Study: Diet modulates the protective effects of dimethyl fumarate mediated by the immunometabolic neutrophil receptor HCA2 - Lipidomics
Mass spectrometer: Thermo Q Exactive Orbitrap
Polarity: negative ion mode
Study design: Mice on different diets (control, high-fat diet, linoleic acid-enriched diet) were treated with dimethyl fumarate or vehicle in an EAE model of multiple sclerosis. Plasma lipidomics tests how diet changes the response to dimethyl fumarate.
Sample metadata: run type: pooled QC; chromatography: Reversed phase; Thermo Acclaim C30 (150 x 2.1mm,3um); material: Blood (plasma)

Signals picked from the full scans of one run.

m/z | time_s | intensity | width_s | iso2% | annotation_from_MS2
702.620 | 1041 | 1.0e6 | 10 | 35 |
680.623 | 1045 | 4.0e6 | 11 | 12 |
634.617 | 1045 | 2.2e6 | 11 | 11 | C41H81NO3 [M-H]-
697.613 | 1045 | 1.3e6 | 11 | 11 |
670.594 | 1045 | 1.2e6 | 11 | 33 |
873.712 | 1050 | 9.1e5 | 17 | 15 |
682.641 | 1069 | 8.3e5 | 10 | 11 |
694.638 | 1081 | 1.2e7 | 10 | 13 |
648.632 | 1081 | 6.4e6 | 10 | 11 |
711.628 | 1081 | 3.3e6 | 12 | 12 |
684.609 | 1081 | 3.3e6 | 10 | 33 |
696.656 | 1101 | 1.4e6 | 11 | 12 |
794.627 | 1105 | 1.2e6 | 11 | 18 |
988.781 | 1111 | 8.1e5 | 11 | 27 |
588.900 | 1176 | 9.5e5 | 62 | - |
588.898 | 1236 | 8.9e5 | 14 | 4 |
520.910 | 1236 | 8.1e5 | 19 | - |
588.898 | 1258 | 1.0e6 | 14 | 4 |
520.910 | 1258 | 8.4e5 | 14 | - |
588.899 | 1305 | 8.4e5 | 11 | 5 |
588.898 | 2202 | 1.8e6 | 10 | 4 |
656.886 | 2202 | 1.5e6 | 10 | 4 |
724.873 | 2202 | 1.4e6 | 10 | 5 |
792.861 | 2202 | 1.1e6 | 10 | 5 |
860.848 | 2202 | 8.5e5 | 9 | - |
520.910 | 2206 | 1.4e6 | 10 | 3 |
